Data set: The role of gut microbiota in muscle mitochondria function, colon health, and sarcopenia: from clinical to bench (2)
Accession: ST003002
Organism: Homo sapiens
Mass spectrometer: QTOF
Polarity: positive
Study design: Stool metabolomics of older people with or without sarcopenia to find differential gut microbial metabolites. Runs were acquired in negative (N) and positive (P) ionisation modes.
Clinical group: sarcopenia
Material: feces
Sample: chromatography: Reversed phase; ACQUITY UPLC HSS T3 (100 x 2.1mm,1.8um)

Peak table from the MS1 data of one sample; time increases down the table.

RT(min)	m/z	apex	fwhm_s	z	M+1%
0.30	158.964	3.0e2	3	-	-
0.49	158.964	3.1e2	19	-	-
0.55	107.967	3.1e2	8	-	-
0.68	285.893	1.5e3	1	-	-
0.68	284.971	5.6e2	2	-	-
0.69	458.931	1.3e3	4	-	-
0.69	237.891	9.7e2	2	-	-
0.69	392.905	8.6e2	6	-	-
0.69	319.893	6.6e2	2	-	-
0.69	365.860	6.5e2	2	-	-
0.69	292.875	6.0e2	5	-	-
0.69	227.116	4.7e2	4	-	-
0.69	302.944	3.8e2	2	-	-
0.69	380.926	3.6e2	3	-	-
0.70	556.907	1.5e3	3	-	-
0.70	572.881	1.3e3	3	-	-
0.70	596.874	9.3e2	2	-	-
0.70	498.897	7.6e2	2	-	-
0.70	220.941	7.5e2	3	-	-
0.70	480.925	7.1e2	2	-	-
0.70	558.907	6.2e2	3	-	-
0.70	654.883	5.9e2	3	-	-
0.70	335.868	5.0e2	2	-	-
0.70	418.978	4.4e2	2	-	-
0.70	400.921	4.0e2	2	-	-
0.70	321.000	3.3e2	2	-	-
0.70	612.848	1.7e3	2	-	-
0.70	514.871	1.7e3	2	-	-
0.70	530.845	1.6e3	2	-	-
0.70	416.895	1.4e3	3	-	-
0.70	692.851	8.4e2	2	-	-
0.70	578.902	7.8e2	2	-	-
0.70	574.880	6.9e2	2	-	-
0.70	629.799	6.1e2	2	-	-
0.70	670.857	5.5e2	2	-	-
0.70	676.877	4.9e2	2	-	-
0.70	790.827	4.2e2	2	-	-
0.70	672.856	3.2e2	2	-	-
0.71	628.822	1.5e3	2	-	-
0.71	708.825	9.2e2	2	-	-
0.71	432.868	7.3e2	2	-	-
0.72	474.905	1.6e3	4	1	20
0.72	146.165	1.4e3	2	-	-
0.73	212.843	1.7e3	2	-	-
0.74	405.954	5.4e2	2	-	-
0.75	261.928	9.7e2	3	-	-
0.75	165.966	7.5e2	3	-	-
0.75	223.972	5.5e2	2	-	-
0.75	200.068	1.7e3	2	-	-
0.75	114.893	1.3e3	3	-	-
0.75	252.015	1.0e3	3	-	-
0.75	197.990	7.9e2	5	-	-
0.77	359.904	4.5e2	4	-	-
0.78	416.895	3.5e2	2	-	-
0.79	626.823	1.7e3	2	-	-
0.79	512.873	1.5e3	2	-	-
0.79	610.849	1.2e3	2	-	-
0.79	530.845	6.9e2	2	-	-
0.79	496.899	5.0e2	2	-	-
0.80	430.870	7.5e2	2	-	-
0.80	140.995	7.2e2	4	-	-
0.80	514.871	5.7e2	2	-	-
0.80	236.008	1.0e3	3	-	-
0.80	334.181	9.5e2	2	-	-
0.80	199.085	9.0e2	3	-	-
0.80	191.982	8.8e2	2	-	-
0.80	268.231	6.3e2	2	-	-
0.80	193.997	4.9e2	2	-	-
0.81	107.126	9.9e2	2	-	-
0.81	201.159	9.3e2	3	-	-
0.81	187.112	9.1e2	3	-	-
0.81	183.112	6.7e2	3	-	-
0.81	116.107	5.6e2	2	-	-
0.81	240.123	3.4e2	3	-	-
0.82	154.084	1.8e3	2	-	-
0.82	310.242	1.3e3	2	-	-
0.82	196.133	1.2e3	3	-	-
0.82	241.155	1.0e3	3	-	-
0.82	166.085	1.0e3	4	-	-
0.82	324.257	1.0e3	1	-	-
0.82	108.081	8.2e2	3	-	-
0.82	213.123	7.8e2	2	-	-
0.82	260.052	6.7e2	2	-	-
0.82	123.092	6.2e2	3	-	-
0.82	150.092	5.1e2	2	-	-
0.82	168.102	4.8e2	4	-	-
0.82	171.113	3.4e2	2	-	-
0.82	102.092	3.3e2	2	-	-
0.83	128.107	1.7e3	3	-	-
0.83	152.107	1.2e3	3	-	-
0.83	116.070	1.2e3	2	-	-
0.83	70.065	1.1e3	3	-	-
0.83	296.226	9.4e2	2	-	-
0.83	290.134	8.6e2	3	-	-
0.83	287.244	7.6e2	2	-	-
0.83	114.067	7.4e2	2	-	-
0.83	78.034	6.2e2	2	-	-
0.83	114.092	5.8e2	3	-	-
0.83	143.118	5.1e2	3	-	-
0.83	157.134	5.0e2	2	-	-
0.83	363.068	4.4e2	3	-	-
0.83	167.118	4.3e2	3	-	-
0.83	117.055	4.2e2	2	-	-
0.83	302.179	4.1e2	2	-	-
0.84	110.060	1.7e3	3	-	-
0.84	84.045	1.3e3	3	-	-
0.84	223.107	1.1e3	3	-	-
0.84	148.060	1.0e3	2	-	-
0.84	162.112	9.9e2	3	-	-
0.84	175.144	9.7e2	4	-	-
0.84	157.097	7.4e2	3	-	-
0.84	140.071	4.6e2	2	-	-
0.85	55.054	1.8e3	3	-	-
0.85	260.124	1.7e3	3	-	-
0.85	137.071	1.2e3	2	-	-
0.85	124.076	1.2e3	3	-	-
0.85	192.123	8.6e2	2	-	-
0.85	83.050	8.0e2	2	-	-
0.85	246.109	7.9e2	3	-	-
0.85	224.128	7.5e2	4	-	-
0.85	152.071	7.1e2	2	-	-
0.85	158.117	7.1e2	2	-	-
0.85	189.124	6.2e2	3	-	-
0.85	195.116	5.1e2	2	-	-
0.85	73.084	4.9e2	4	-	-
0.85	149.107	4.0e2	2	-	-
0.85	439.120	3.4e2	2	-	-
0.85	245.150	1.3e3	2	-	-
0.85	299.160	1.1e3	2	-	-
0.85	182.081	8.2e2	2	-	-
0.85	214.144	7.9e2	2	-	-
0.85	130.087	7.7e2	3	-	-
0.85	229.154	7.3e2	2	-	-
0.85	313.176	6.3e2	2	-	-
0.85	269.150	6.0e2	2	-	-
0.85	227.140	5.7e2	4	-	-
0.85	197.128	3.9e2	3	-	-
0.85	80.050	3.9e2	3	-	-
0.85	329.988	3.0e2	2	-	-
0.88	198.089	1.5e3	3	-	-
0.88	112.112	1.0e3	3	-	-
0.88	172.056	5.5e2	2	-	-
0.89	397.014	1.7e3	3	-	-
0.89	91.005	1.5e3	7	-	-
0.89	319.000	1.2e3	3	-	-
0.89	130.012	1.2e3	7	-	-
0.89	90.507	1.1e3	6	-	-
0.89	129.514	1.0e3	6	-	-
0.89	243.016	9.8e2	4	-	-
0.89	122.499	7.0e2	6	-	-
0.89	278.953	6.5e2	2	-	-
0.89	187.113	6.2e2	2	-	-
0.89	81.991	6.1e2	7	-	-
0.89	83.493	5.9e2	7	-	-
0.89	303.023	5.3e2	3	-	-
0.89	256.964	4.8e2	3	-	-
0.89	240.987	4.6e2	3	-	-
0.90	258.993	1.8e3	5	-	-
0.90	116.977	1.3e3	4	-	-
0.90	82.997	9.9e2	7	-	-
0.90	74.983	9.8e2	6	-	-
0.90	334.978	8.6e2	2	-	-
0.90	200.150	8.3e2	3	-	-
0.90	333.017	7.3e2	8	-	-
0.90	412.992	7.3e2	2	-	-
0.90	180.981	7.3e2	12	-	-
0.90	274.967	7.2e2	3	-	-
0.90	74.479	5.5e2	7	-	-
0.90	122.002	4.9e2	5	-	-
0.90	399.011	4.1e2	2	-	-
0.90	196.957	3.3e2	8	-	-
0.90	158.165	4.3e2	3	-	-
0.90	200.175	4.2e2	2	-	-
0.91	171.149	8.9e2	4	-	-
0.91	285.191	7.6e2	3	-	-
0.92	185.139	8.2e2	2	-	-
0.93	137.045	7.4e2	8	-	-
0.93	189.124	4.1e2	6	-	-
0.93	273.144	3.5e2	3	-	-
0.93	104.992	2.8e2	2	-	-
0.93	139.058	2.6e2	2	-	-
0.94	152.071	1.8e3	3	-	-
0.94	213.123	1.7e3	3	-	-
0.94	246.181	9.5e2	4	-	-
0.94	243.134	8.7e2	3	-	-
0.94	194.961	8.2e2	11	-	-
0.94	138.000	6.3e2	8	-	-
0.94	351.975	5.7e2	7	-	-
0.94	124.076	5.0e2	2	-	-
0.94	109.076	3.8e2	5	-	-
0.94	214.981	3.6e2	4	-	-
0.95	146.117	1.8e3	3	-	-
0.95	123.055	1.7e3	3	-	-
0.95	102.091	1.5e3	3	-	-
0.95	159.150	1.3e3	3	-	-
0.95	98.993	1.2e3	12	-	-
0.95	187.108	9.1e2	2	-	-
0.95	241.999	8.2e2	7	-	-
0.95	132.138	7.8e2	2	-	-
0.95	51.477	7.4e2	13	-	-
